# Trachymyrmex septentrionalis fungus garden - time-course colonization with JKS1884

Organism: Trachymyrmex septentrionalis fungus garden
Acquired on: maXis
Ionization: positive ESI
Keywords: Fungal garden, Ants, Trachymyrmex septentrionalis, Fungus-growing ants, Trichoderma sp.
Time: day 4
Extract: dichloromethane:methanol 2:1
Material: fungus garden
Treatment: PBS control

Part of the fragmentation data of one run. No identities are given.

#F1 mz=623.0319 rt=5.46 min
peaks = [(289.9432, 7), (331.9525, 11), (351.9600, 8), (393.9696, 23), (413.9760, 13), (415.9715, 15), (455.9870, 20), (457.9847, 5), (475.9930, 20), (477.9888, 40), (540.0056, 99), (541.0082, 11), (558.0160, 32), (623.0325, 100)]

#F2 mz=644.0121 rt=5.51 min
peaks = [(103.0425, 7), (107.0877, 8), (135.0800, 10), (175.1494, 7), (282.2765, 12), (300.2876, 14), (318.2985, 27), (319.3022, 13), (331.1877, 48), (332.1868, 16), (333.2073, 24), (335.2206, 100), (336.2224, 25), (644.0122, 11)]

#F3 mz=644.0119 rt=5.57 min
peaks = [(135.0815, 8), (191.1414, 8), (227.1427, 8), (241.1575, 9), (300.2895, 9), (314.2208, 10), (331.1879, 100), (332.1949, 13), (333.1978, 9), (335.2185, 47), (336.2223, 12), (337.1216, 8), (557.2823, 8), (602.0373, 11)]

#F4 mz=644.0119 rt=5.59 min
peaks = [(109.0683, 8), (119.0876, 5), (136.9216, 5), (217.1599, 6), (303.1503, 5), (313.1806, 8), (315.2002, 6), (331.1867, 100), (332.1880, 17), (333.2002, 72), (334.2037, 17), (335.2177, 42), (602.0252, 6), (644.0100, 15)]

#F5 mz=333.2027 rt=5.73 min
peaks = [(107.0539, 8), (135.0809, 8), (142.0504, 6), (142.0768, 6), (154.0184, 7), (171.1199, 8), (176.0840, 7), (211.1072, 6), (238.1866, 7), (247.0405, 7), (276.0582, 7), (307.1195, 6), (331.2076, 11), (333.2027, 100)]

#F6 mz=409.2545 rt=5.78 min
peaks = [(97.0717, 5), (99.0684, 6), (156.0335, 5), (169.0480, 20), (225.1019, 4), (226.1295, 5), (238.1298, 4), (279.1766, 4), (280.1620, 7), (281.1394, 8), (293.1741, 6), (321.1681, 100), (322.1701, 23), (397.2243, 4)]

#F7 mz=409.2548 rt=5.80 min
peaks = [(97.0282, 6), (139.0401, 5), (145.1029, 5), (156.0386, 7), (161.1345, 5), (169.0472, 16), (183.0695, 4), (211.0967, 7), (225.1080, 13), (269.1357, 8), (280.1611, 14), (281.1351, 100), (282.1353, 8), (321.1686, 15)]

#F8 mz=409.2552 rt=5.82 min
peaks = [(99.0731, 6), (156.0379, 7), (169.0456, 9), (183.0595, 7), (184.0747, 11), (194.1551, 8), (269.1377, 8), (276.2381, 12), (281.1332, 83), (282.1439, 7), (293.1620, 8), (321.1675, 100), (322.1609, 19), (335.1727, 9)]

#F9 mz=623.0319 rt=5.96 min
peaks = [(289.9429, 7), (331.9532, 11), (351.9604, 9), (393.9706, 22), (413.9756, 14), (415.9724, 14), (455.9870, 18), (457.9825, 6), (475.9921, 23), (477.9880, 41), (540.0051, 100), (541.0086, 13), (558.0174, 34), (623.0306, 92)]

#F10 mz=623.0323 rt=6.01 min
peaks = [(289.9443, 8), (331.9539, 14), (351.9596, 9), (393.9685, 23), (413.9774, 14), (415.9726, 13), (455.9882, 18), (457.9841, 7), (475.9935, 22), (477.9892, 37), (540.0070, 99), (541.0076, 11), (558.0167, 34), (623.0332, 100)]

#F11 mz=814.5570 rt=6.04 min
peaks = [(104.1106, 32), (146.9846, 5), (313.2613, 3), (319.2243, 3), (335.2092, 4), (353.2011, 3), (459.2485, 91), (460.1974, 3), (460.2520, 13), (461.2624, 5), (518.2333, 3), (518.3196, 100), (519.3213, 30), (520.3351, 5)]

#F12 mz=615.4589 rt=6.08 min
peaks = [(301.2128, 10), (302.2154, 3), (319.2236, 100), (320.2271, 20), (321.2307, 3)]

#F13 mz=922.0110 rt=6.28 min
peaks = [(184.0645, 3), (317.2072, 7), (339.1885, 8), (351.1756, 4), (369.1931, 7), (370.2019, 3), (627.3914, 32), (628.3989, 11), (629.3572, 6), (629.3884, 4), (629.4571, 9), (630.4562, 7), (789.9904, 3), (922.0140, 100)]

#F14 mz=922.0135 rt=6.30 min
peaks = [(184.0737, 2), (333.1766, 9), (335.1566, 3), (339.1875, 4), (351.1862, 13), (352.1852, 5), (369.1942, 5), (377.3129, 2), (627.3860, 15), (628.3986, 5), (629.4028, 3), (630.4169, 2), (677.9664, 3), (922.0093, 100)]

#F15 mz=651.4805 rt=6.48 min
peaks = [(207.0995, 100), (208.1028, 10), (319.2245, 3), (337.2339, 38), (338.2375, 7)]

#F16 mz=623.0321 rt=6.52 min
peaks = [(289.9428, 7), (331.9516, 14), (351.9617, 8), (393.9690, 23), (413.9768, 16), (415.9718, 15), (455.9871, 23), (457.9816, 8), (475.9928, 24), (477.9881, 45), (540.0054, 100), (541.0090, 12), (558.0164, 33), (623.0319, 92)]

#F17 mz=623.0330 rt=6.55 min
peaks = [(331.9520, 12), (351.9590, 8), (353.9544, 7), (393.9695, 22), (413.9749, 15), (415.9727, 14), (455.9876, 20), (457.9836, 7), (475.9926, 23), (477.9881, 40), (540.0054, 100), (541.0095, 11), (558.0170, 34), (623.0323, 95)]

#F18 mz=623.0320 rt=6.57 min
peaks = [(289.9418, 8), (331.9520, 12), (351.9590, 10), (393.9702, 25), (413.9754, 18), (415.9720, 16), (455.9863, 20), (457.9836, 6), (475.9926, 23), (477.9888, 38), (540.0059, 100), (541.0082, 11), (558.0168, 35), (623.0323, 94)]

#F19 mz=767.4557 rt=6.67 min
peaks = [(184.0759, 47), (221.1136, 24), (236.1566, 19), (333.1993, 25), (389.2303, 30), (461.2570, 18), (467.3121, 100), (468.3248, 26), (474.3705, 19), (574.3440, 20), (607.3452, 31), (608.3533, 23), (752.5899, 20), (767.4461, 38)]

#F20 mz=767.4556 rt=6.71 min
peaks = [(184.0724, 38), (221.1146, 28), (263.1263, 30), (335.1442, 26), (349.1655, 26), (445.2545, 34), (447.2324, 100), (461.2534, 84), (519.2606, 22), (573.3340, 30), (574.3414, 26), (607.3467, 45), (640.4792, 38), (767.4568, 45)]

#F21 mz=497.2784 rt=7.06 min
peaks = [(107.0914, 5), (124.9995, 5), (191.0339, 5), (201.1602, 7), (267.1399, 5), (270.2761, 5), (338.3585, 5), (348.3020, 5), (436.3136, 5), (441.1439, 6), (441.2133, 31), (495.3000, 9), (495.5513, 5), (497.2743, 100)]

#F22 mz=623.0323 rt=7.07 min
peaks = [(289.9421, 6), (331.9539, 10), (351.9609, 7), (393.9707, 21), (413.9778, 12), (415.9705, 14), (455.9875, 18), (457.9803, 6), (475.9928, 21), (477.9889, 37), (540.0062, 94), (541.0110, 12), (558.0166, 36), (623.0330, 100)]

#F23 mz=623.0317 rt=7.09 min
peaks = [(289.9423, 8), (331.9530, 13), (351.9613, 8), (393.9700, 26), (395.9644, 6), (413.9764, 16), (415.9707, 15), (455.9864, 21), (475.9920, 22), (477.9876, 41), (540.0055, 100), (541.0077, 13), (558.0157, 36), (623.0310, 83)]

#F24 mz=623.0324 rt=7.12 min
peaks = [(289.9433, 9), (331.9522, 14), (351.9581, 9), (393.9695, 21), (413.9756, 14), (415.9707, 16), (455.9868, 20), (457.9821, 8), (475.9917, 22), (477.9880, 38), (540.0050, 100), (541.0071, 11), (558.0148, 33), (623.0310, 92)]

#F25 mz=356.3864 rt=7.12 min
peaks = [(100.1164, 5), (184.0746, 2), (282.3151, 2), (296.3313, 42), (297.3344, 9), (338.3774, 100), (339.3812, 22), (354.3740, 9), (354.4048, 7), (356.3867, 18)]

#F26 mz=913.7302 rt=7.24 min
peaks = [(123.1191, 10), (137.1358, 10), (163.1486, 8), (191.1802, 100), (201.1611, 11), (203.1782, 42), (205.1968, 17), (247.1710, 9), (249.1851, 35), (393.3452, 10), (411.3588, 66), (412.3670, 17), (439.3568, 41), (440.3608, 16)]

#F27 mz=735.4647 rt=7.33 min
peaks = [(184.0740, 100), (223.1303, 23), (333.2023, 23), (335.2202, 28), (445.2567, 25), (463.2662, 60), (464.2711, 25), (487.2664, 75), (501.2855, 30), (575.3564, 47), (613.3737, 28), (647.3757, 77), (648.3821, 28), (735.4662, 25)]

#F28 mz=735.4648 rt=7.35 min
peaks = [(184.0737, 73), (263.1251, 39), (333.2025, 37), (335.2173, 56), (423.2361, 27), (463.2657, 54), (475.2667, 29), (487.2660, 100), (488.2669, 35), (501.2830, 37), (557.3441, 28), (575.3530, 54), (647.3734, 96), (648.3778, 28)]

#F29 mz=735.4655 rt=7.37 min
peaks = [(184.0731, 100), (207.0985, 29), (263.1233, 42), (335.1442, 35), (335.2179, 33), (407.2414, 26), (423.2321, 34), (447.2328, 78), (461.2488, 30), (463.2649, 27), (487.2669, 37), (575.3518, 58), (607.3395, 30), (647.3789, 36)]

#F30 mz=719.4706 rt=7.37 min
peaks = [(263.1248, 37), (335.2202, 34), (405.2287, 31), (423.2326, 38), (435.2337, 32), (463.2652, 39), (487.2682, 59), (557.3426, 29), (559.3583, 100), (560.3642, 40), (573.3687, 32), (575.3555, 56), (631.3840, 60), (719.4722, 48)]

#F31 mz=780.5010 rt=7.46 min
peaks = [(109.1057, 17), (121.1047, 26), (139.1125, 22), (146.9845, 13), (167.1067, 14), (184.0748, 100), (313.2736, 53), (314.2778, 16), (467.3632, 15), (467.3841, 15), (479.3741, 42), (493.3894, 16), (571.4705, 44), (572.4747, 14)]

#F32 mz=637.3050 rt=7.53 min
peaks = [(147.1181, 13), (239.0464, 9), (295.1116, 5), (337.0218, 60), (338.0264, 6), (393.0841, 56), (394.0914, 8), (469.1202, 7), (525.1780, 64), (526.1887, 13), (581.2410, 100), (582.2460, 33), (583.2453, 10), (637.3027, 21)]

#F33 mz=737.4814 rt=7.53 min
peaks = [(184.0747, 100), (198.0488, 12), (211.0558, 9), (263.1225, 12), (337.2271, 10), (375.2533, 9), (389.2285, 9), (423.2345, 23), (435.2700, 9), (465.2791, 9), (475.2694, 11), (517.3353, 9), (573.3669, 10), (577.3710, 10)]

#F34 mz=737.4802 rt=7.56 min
peaks = [(153.0515, 24), (184.0732, 100), (207.0972, 23), (211.0587, 30), (223.1304, 36), (253.1058, 24), (263.1232, 25), (322.1410, 24), (335.1494, 42), (407.2397, 50), (423.2350, 43), (577.3790, 47), (591.3774, 24), (737.4788, 69)]

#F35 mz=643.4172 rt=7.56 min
peaks = [(191.1043, 7), (207.0999, 8), (219.1015, 10), (220.1067, 14), (247.1322, 8), (248.1445, 4), (249.1095, 6), (277.1039, 100), (278.1076, 11), (331.1928, 8), (347.1860, 12), (348.1855, 5), (349.1932, 5), (357.1907, 4)]

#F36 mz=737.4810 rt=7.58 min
peaks = [(184.0748, 100), (207.0975, 28), (223.1312, 57), (263.1249, 34), (323.1444, 26), (349.1653, 26), (407.2444, 30), (423.2359, 43), (447.2333, 48), (461.2505, 42), (573.3392, 47), (577.3759, 48), (607.3484, 37), (737.4733, 58)]

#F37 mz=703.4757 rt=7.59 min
peaks = [(167.0341, 20), (184.0733, 14), (247.1304, 15), (249.1092, 7), (281.1357, 100), (335.2173, 23), (391.2448, 23), (393.2209, 20), (463.2664, 17), (575.3608, 26), (615.3866, 21), (616.3802, 8), (685.4598, 10), (703.4765, 20)]

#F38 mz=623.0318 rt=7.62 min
peaks = [(289.9438, 7), (331.9537, 12), (333.9486, 7), (351.9607, 10), (393.9698, 23), (413.9754, 16), (415.9715, 14), (455.9876, 18), (475.9923, 22), (477.9881, 41), (540.0054, 100), (541.0083, 11), (558.0160, 33), (623.0323, 90)]

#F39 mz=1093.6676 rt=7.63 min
peaks = [(184.0715, 7), (333.2046, 9), (405.2263, 11), (491.2675, 7), (631.3843, 6), (666.6449, 8), (667.6420, 20), (668.6473, 7), (715.4328, 7), (933.5640, 14), (1005.5536, 9), (1005.6103, 7), (1059.6740, 6), (1093.6689, 100)]

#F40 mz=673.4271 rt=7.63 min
peaks = [(184.0719, 12), (206.1286, 9), (207.1002, 33), (219.1014, 19), (247.1280, 49), (248.1355, 10), (249.1097, 100), (251.1223, 37), (267.1180, 9), (275.2010, 8), (347.1814, 13), (361.1997, 9), (363.2084, 27), (447.3034, 10)]

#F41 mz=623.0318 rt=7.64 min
peaks = [(289.9420, 6), (331.9527, 14), (351.9594, 11), (393.9700, 24), (413.9753, 15), (415.9710, 14), (455.9871, 20), (457.9826, 8), (475.9937, 23), (477.9896, 42), (540.0048, 100), (541.0089, 12), (558.0163, 30), (623.0331, 88)]

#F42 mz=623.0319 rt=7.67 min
peaks = [(289.9429, 6), (331.9543, 11), (351.9599, 9), (393.9702, 24), (413.9768, 14), (415.9716, 13), (455.9877, 18), (457.9843, 7), (475.9926, 23), (477.9886, 41), (540.0057, 95), (541.0079, 11), (558.0173, 32), (623.0326, 100)]

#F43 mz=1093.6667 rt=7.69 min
peaks = [(627.3539, 9), (739.4402, 6), (771.4664, 7), (773.4474, 10), (787.4651, 10), (931.5845, 7), (933.5585, 28), (934.5631, 16), (935.5619, 6), (947.5683, 10), (1005.5751, 10), (1059.6573, 6), (1091.6564, 14), (1093.6681, 100)]

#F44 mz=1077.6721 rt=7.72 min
peaks = [(333.2043, 9), (555.3289, 9), (589.3397, 9), (599.3502, 8), (627.3464, 10), (757.4464, 8), (771.4656, 14), (773.4719, 9), (899.5590, 10), (917.5667, 21), (918.5566, 15), (933.5424, 8), (1075.6595, 19), (1077.6708, 100)]

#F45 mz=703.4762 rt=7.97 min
peaks = [(209.1157, 28), (211.0571, 26), (247.1297, 26), (303.1558, 37), (335.2174, 38), (351.1772, 28), (391.2431, 38), (463.2649, 41), (486.2949, 42), (503.2963, 36), (527.2970, 98), (597.3754, 45), (615.3875, 100), (616.3900, 34)]

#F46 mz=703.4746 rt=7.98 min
peaks = [(211.0583, 38), (223.1309, 42), (247.1309, 41), (303.1552, 45), (317.2073, 32), (335.2201, 68), (391.2454, 53), (445.2563, 34), (463.2658, 73), (475.2650, 42), (527.2968, 77), (597.3762, 47), (615.3860, 100), (616.3885, 56)]

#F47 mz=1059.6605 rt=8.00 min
peaks = [(573.3417, 18), (589.3386, 38), (601.3372, 20), (629.3637, 23), (641.3705, 18), (723.4478, 19), (741.4522, 27), (755.4630, 33), (813.4685, 33), (901.5677, 48), (902.5698, 30), (971.5756, 22), (1013.6141, 25), (1059.6674, 100)]

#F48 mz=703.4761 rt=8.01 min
peaks = [(223.1314, 19), (263.1251, 18), (335.2187, 22), (391.2434, 24), (445.2543, 21), (446.2642, 21), (463.2651, 51), (475.2664, 21), (487.2646, 100), (488.2676, 26), (527.2971, 21), (575.3558, 35), (597.3748, 20), (615.3839, 43)]

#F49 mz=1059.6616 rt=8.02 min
peaks = [(389.2277, 24), (417.2187, 28), (459.2386, 23), (477.2397, 22), (589.3325, 29), (629.3619, 30), (701.4240, 24), (741.4550, 27), (901.5716, 35), (902.5699, 22), (971.5676, 22), (973.5906, 28), (1025.6663, 28), (1059.6653, 100)]

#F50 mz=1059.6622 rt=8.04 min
peaks = [(333.2040, 24), (405.2271, 18), (571.3519, 27), (573.3318, 22), (613.3671, 19), (629.3646, 19), (657.3586, 19), (713.4531, 22), (773.4368, 18), (901.5681, 29), (973.6140, 19), (1025.6486, 21), (1026.6573, 19), (1059.6625, 100)]

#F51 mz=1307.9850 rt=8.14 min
peaks = [(96.0897, 3), (146.1040, 3), (307.1927, 3), (377.3184, 3), (378.3338, 2), (451.3171, 100), (452.3210, 33), (453.3298, 5), (469.3281, 28), (470.3306, 4), (507.4032, 3), (715.4988, 3), (879.6348, 5), (880.6586, 6)]

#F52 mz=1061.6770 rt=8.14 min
peaks = [(333.2032, 15), (629.3700, 11), (683.4495, 10), (699.4446, 11), (715.4406, 11), (755.4725, 13), (813.4767, 16), (843.5601, 12), (867.5560, 10), (901.5684, 17), (973.5855, 50), (974.5941, 32), (975.5873, 11), (1061.6760, 100)]

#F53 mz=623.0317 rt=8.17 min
peaks = [(331.9524, 10), (351.9572, 10), (393.9686, 24), (413.9771, 18), (415.9719, 16), (455.9855, 21), (457.9809, 7), (475.9942, 22), (477.9881, 43), (478.9887, 6), (540.0049, 99), (541.0089, 10), (558.0168, 34), (623.0316, 100)]

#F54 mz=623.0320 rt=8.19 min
peaks = [(289.9415, 8), (331.9529, 12), (351.9596, 9), (393.9694, 25), (413.9761, 15), (415.9711, 14), (455.9857, 21), (457.9822, 8), (475.9921, 25), (477.9878, 39), (540.0056, 100), (541.0065, 11), (558.0153, 34), (623.0311, 90)]

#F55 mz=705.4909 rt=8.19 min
peaks = [(139.0368, 44), (184.0741, 31), (198.0506, 28), (211.0569, 67), (223.1291, 58), (267.1207, 29), (351.1743, 38), (362.1666, 27), (375.1786, 26), (391.2416, 36), (403.2453, 25), (445.2495, 27), (463.2643, 58), (617.4023, 100)]

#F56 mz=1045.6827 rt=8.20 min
peaks = [(741.4695, 9), (755.4706, 9), (773.4800, 9), (795.4924, 8), (797.4821, 11), (867.5588, 10), (883.5729, 9), (885.5718, 22), (886.5731, 12), (917.5591, 8), (957.5908, 35), (958.6077, 19), (1043.6713, 12), (1045.6799, 100)]

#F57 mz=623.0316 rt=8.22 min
peaks = [(289.9422, 6), (331.9527, 9), (351.9608, 8), (393.9701, 20), (413.9774, 14), (415.9709, 13), (455.9873, 20), (457.9829, 6), (475.9937, 18), (477.9895, 36), (540.0055, 90), (541.0110, 10), (558.0171, 28), (623.0322, 100)]

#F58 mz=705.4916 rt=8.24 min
peaks = [(207.1005, 31), (263.1258, 39), (322.1391, 23), (335.1448, 29), (423.2352, 51), (435.2361, 45), (463.2662, 66), (487.2662, 100), (488.2677, 25), (557.3474, 41), (575.3552, 79), (576.3588, 25), (577.3690, 35), (617.4008, 31)]

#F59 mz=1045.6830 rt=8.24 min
peaks = [(335.2210, 17), (536.6165, 30), (537.3094, 21), (643.3746, 14), (699.4396, 13), (741.4601, 14), (883.5730, 15), (885.5637, 22), (917.5652, 13), (955.5798, 14), (957.5938, 32), (958.5983, 23), (1043.6735, 28), (1045.6857, 100)]

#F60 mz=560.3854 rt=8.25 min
peaks = [(197.0370, 4), (253.1047, 2), (291.0808, 9), (347.1390, 39), (348.1432, 9), (403.2019, 100), (404.2058, 26), (405.2075, 5), (441.2499, 2), (459.2637, 50), (460.2697, 16), (461.2738, 2), (515.3267, 18), (516.3292, 7)]

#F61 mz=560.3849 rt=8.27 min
peaks = [(133.1043, 8), (192.1846, 3), (193.1983, 4), (197.0385, 5), (219.1719, 5), (291.0745, 10), (347.1404, 29), (348.1529, 4), (403.2034, 100), (404.2075, 20), (459.2623, 19), (460.2690, 12), (515.3337, 11), (516.3229, 5)]

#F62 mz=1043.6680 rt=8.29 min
peaks = [(587.3566, 21), (629.3648, 20), (699.4468, 18), (715.4412, 17), (755.4722, 17), (797.4751, 29), (809.4756, 18), (883.5540, 29), (885.5657, 28), (955.5808, 36), (956.5757, 19), (957.5832, 40), (958.6033, 20), (1043.6643, 100)]

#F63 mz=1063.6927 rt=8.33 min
peaks = [(573.3369, 7), (587.3531, 8), (589.3370, 9), (601.3359, 6), (603.3472, 8), (729.4489, 7), (901.6136, 7), (903.5853, 24), (904.5843, 10), (917.5984, 7), (933.5552, 9), (975.6036, 7), (1061.6843, 11), (1063.6942, 100)]

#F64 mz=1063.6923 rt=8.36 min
peaks = [(613.3375, 8), (741.4818, 8), (743.4658, 9), (773.4461, 11), (787.4614, 9), (813.4781, 10), (901.6002, 13), (903.5793, 28), (904.5763, 15), (917.5948, 11), (933.5584, 23), (934.5610, 12), (1061.6736, 11), (1063.6974, 100)]

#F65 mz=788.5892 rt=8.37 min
peaks = [(126.0930, 3), (138.0925, 12), (156.1031, 4), (184.0738, 100), (185.0771, 7), (257.2258, 5), (273.2208, 5), (274.2511, 4), (275.2369, 4), (278.2480, 3), (290.2470, 7), (300.2890, 12), (308.2576, 5), (574.5187, 3)]

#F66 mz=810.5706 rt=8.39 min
peaks = [(146.9814, 28), (184.0733, 82), (201.0376, 100), (203.0500, 77), (312.1212, 26), (313.1228, 37), (348.2878, 74), (418.3277, 65), (432.3447, 46), (582.3613, 36), (610.3879, 29), (611.3956, 28), (640.3980, 29), (810.5711, 94)]

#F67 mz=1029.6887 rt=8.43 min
peaks = [(335.2186, 20), (717.4531, 12), (741.4561, 12), (757.4910, 13), (811.5759, 11), (851.5666, 11), (867.5859, 17), (869.5873, 18), (870.5953, 13), (883.5967, 11), (901.5726, 17), (941.6001, 38), (942.6028, 23), (1029.6902, 100)]

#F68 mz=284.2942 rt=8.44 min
peaks = [(95.0901, 1), (98.0980, 4), (110.1010, 2), (112.1106, 1), (153.0978, 1), (153.1486, 1), (159.1196, 1), (182.1842, 2), (217.0460, 1), (224.2365, 2), (238.2473, 4), (266.2829, 26), (267.2838, 5), (284.2938, 100)]

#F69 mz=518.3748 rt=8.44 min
peaks = [(249.0664, 8), (305.1302, 32), (306.1339, 5), (361.1911, 100), (362.1950, 21), (363.2000, 2), (417.2541, 37), (418.2582, 9), (473.3159, 10), (474.3176, 4)]

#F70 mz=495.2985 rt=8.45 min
peaks = [(97.1049, 3), (109.1045, 3), (168.1260, 2), (171.1050, 2), (211.2143, 3), (239.2337, 5), (243.2909, 2), (244.2131, 2), (256.2992, 2), (260.1684, 3), (300.3262, 2), (455.3381, 2), (492.5456, 3), (495.2981, 100)]

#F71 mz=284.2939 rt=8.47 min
peaks = [(97.0711, 6), (98.0999, 6), (121.1008, 5), (153.0927, 5), (154.1602, 6), (198.9935, 5), (199.1495, 5), (224.2450, 6), (240.2620, 5), (266.2841, 13), (268.2685, 8), (282.2710, 5), (282.2905, 7), (284.2939, 100)]

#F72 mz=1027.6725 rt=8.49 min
peaks = [(277.2144, 31), (335.2199, 32), (557.3421, 36), (565.6483, 30), (599.3589, 31), (629.3706, 44), (669.3932, 35), (741.4598, 44), (781.4805, 67), (869.5720, 48), (870.5727, 30), (939.5876, 44), (941.5903, 44), (1027.6667, 100)]

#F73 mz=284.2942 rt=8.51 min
peaks = [(95.0908, 1), (97.1037, 2), (98.0983, 3), (109.1011, 1), (200.1927, 1), (210.2216, 1), (224.2343, 1), (238.2511, 2), (252.2671, 1), (266.2837, 17), (267.2885, 3), (268.2875, 1), (282.2769, 1), (284.2940, 100)]

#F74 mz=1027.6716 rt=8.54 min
peaks = [(335.2173, 43), (445.2535, 27), (536.6115, 37), (629.3682, 33), (643.3792, 34), (683.4333, 29), (739.4388, 29), (781.4851, 28), (867.5764, 28), (939.5784, 50), (940.5886, 45), (941.6005, 48), (942.6129, 28), (1027.6731, 100)]

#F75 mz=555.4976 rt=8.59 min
peaks = [(109.1052, 10), (136.1229, 6), (163.1494, 7), (183.1182, 7), (296.3336, 29), (297.3275, 12), (300.3308, 8), (417.4106, 6), (534.5964, 18), (535.6115, 10), (552.5568, 12), (552.6030, 100), (553.5214, 6), (553.6091, 75)]

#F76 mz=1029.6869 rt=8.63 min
peaks = [(335.2176, 16), (629.3624, 16), (755.4708, 18), (781.4872, 34), (782.4902, 18), (795.4987, 21), (853.5082, 45), (854.5114, 26), (907.5969, 16), (923.5870, 22), (941.5976, 100), (942.6013, 61), (943.6039, 21), (1029.6864, 73)]

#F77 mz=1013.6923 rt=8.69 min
peaks = [(335.2157, 19), (741.4891, 18), (765.4922, 19), (781.4922, 15), (797.4836, 14), (837.5107, 23), (853.5900, 24), (867.5957, 16), (885.5674, 15), (907.5916, 25), (925.6063, 100), (926.6049, 62), (927.6084, 19), (1013.6956, 92)]

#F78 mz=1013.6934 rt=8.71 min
peaks = [(335.2170, 24), (629.3679, 22), (685.4635, 20), (699.4379, 21), (701.4587, 24), (741.4859, 35), (781.4893, 28), (837.5157, 20), (853.5863, 29), (867.5967, 20), (907.5944, 27), (925.6030, 90), (926.6060, 49), (1013.6915, 100)]

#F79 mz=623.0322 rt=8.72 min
peaks = [(289.9413, 6), (331.9522, 9), (351.9583, 9), (393.9698, 17), (413.9750, 11), (415.9706, 9), (455.9872, 17), (457.9803, 6), (475.9911, 16), (477.9880, 36), (540.0054, 94), (541.0075, 10), (558.0162, 27), (623.0315, 100)]

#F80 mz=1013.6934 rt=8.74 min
peaks = [(629.3691, 25), (725.4671, 23), (741.4532, 25), (781.4852, 22), (797.4842, 30), (853.5806, 22), (867.5801, 21), (885.5697, 54), (886.5740, 27), (923.5890, 35), (925.6028, 54), (926.6050, 37), (1011.6689, 31), (1013.6921, 100)]

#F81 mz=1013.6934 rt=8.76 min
peaks = [(317.2083, 23), (699.4390, 30), (725.4567, 24), (739.4771, 27), (741.4797, 31), (797.4867, 25), (851.5641, 26), (885.5729, 34), (923.5904, 60), (924.5880, 39), (925.5967, 66), (926.6028, 39), (1011.6797, 58), (1013.6935, 100)]

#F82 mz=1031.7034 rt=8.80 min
peaks = [(335.2200, 12), (531.3296, 13), (557.3436, 12), (587.3571, 13), (629.3680, 27), (643.3802, 14), (717.4561, 12), (783.5020, 21), (784.5053, 12), (871.5939, 20), (943.6144, 97), (944.6165, 57), (945.6197, 18), (1031.7028, 100)]

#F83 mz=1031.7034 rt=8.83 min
peaks = [(335.2180, 15), (589.3359, 20), (629.3671, 23), (741.4553, 31), (742.4534, 12), (755.4652, 16), (783.5035, 19), (813.4782, 17), (867.5764, 13), (871.5937, 17), (901.5722, 16), (943.6148, 72), (944.6180, 34), (1031.7034, 100)]

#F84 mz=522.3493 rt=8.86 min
peaks = [(124.0945, 12), (215.2579, 13), (239.2345, 16), (240.2735, 13), (267.2774, 17), (268.2983, 100), (269.3062, 19), (270.3095, 31), (284.3330, 42), (296.3299, 94), (297.3291, 23), (506.5721, 26), (519.3317, 13), (520.5829, 37)]

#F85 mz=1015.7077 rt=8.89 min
peaks = [(533.3423, 16), (559.3694, 13), (571.3600, 15), (589.3602, 15), (631.3924, 12), (701.4594, 21), (783.5078, 12), (855.5953, 17), (885.5743, 21), (925.6056, 23), (927.6165, 64), (928.6185, 27), (1013.6959, 28), (1015.7062, 100)]

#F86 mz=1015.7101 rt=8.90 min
peaks = [(557.3453, 16), (701.4675, 16), (741.4596, 17), (797.4822, 24), (855.5948, 22), (867.5651, 22), (885.5633, 23), (925.5961, 32), (926.6266, 19), (927.6212, 57), (928.6192, 39), (929.6252, 17), (1013.6970, 26), (1015.7098, 100)]

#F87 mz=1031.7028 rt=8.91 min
peaks = [(335.2174, 68), (445.2516, 33), (517.3513, 39), (587.3575, 37), (613.3329, 46), (617.3700, 53), (629.3563, 39), (641.3635, 58), (669.3950, 38), (769.4883, 39), (869.5944, 36), (941.6009, 61), (1029.6910, 86), (1031.6963, 100)]

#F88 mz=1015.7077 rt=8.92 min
peaks = [(277.2159, 30), (629.3632, 48), (701.4653, 33), (725.4511, 34), (741.4578, 29), (743.4786, 30), (773.4719, 27), (853.5815, 28), (885.5699, 45), (887.5791, 30), (925.6130, 54), (927.6161, 28), (1013.6994, 57), (1015.7047, 100)]

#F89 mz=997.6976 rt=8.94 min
peaks = [(335.2192, 43), (685.4647, 28), (757.4810, 50), (758.4927, 26), (781.4938, 46), (782.4902, 29), (821.5168, 34), (851.5636, 33), (869.5776, 83), (870.5790, 30), (891.6066, 26), (909.6030, 88), (910.6201, 61), (997.6960, 100)]

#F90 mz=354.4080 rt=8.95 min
peaks = [(100.0734, 1), (115.0761, 1), (142.1294, 1), (198.1887, 1), (231.1425, 1), (254.2815, 2), (258.0208, 1), (271.1522, 1), (297.1339, 1), (308.0843, 1), (310.3018, 1), (310.3499, 2), (352.3557, 14), (354.4071, 100)]

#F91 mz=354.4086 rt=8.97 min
peaks = [(98.1007, 1), (100.0797, 1), (103.0915, 1), (109.1031, 1), (156.1410, 1), (223.0924, 1), (254.2839, 1), (270.2751, 1), (310.3180, 1), (310.3531, 1), (312.3243, 5), (313.3220, 1), (352.3544, 20), (354.4081, 100)]
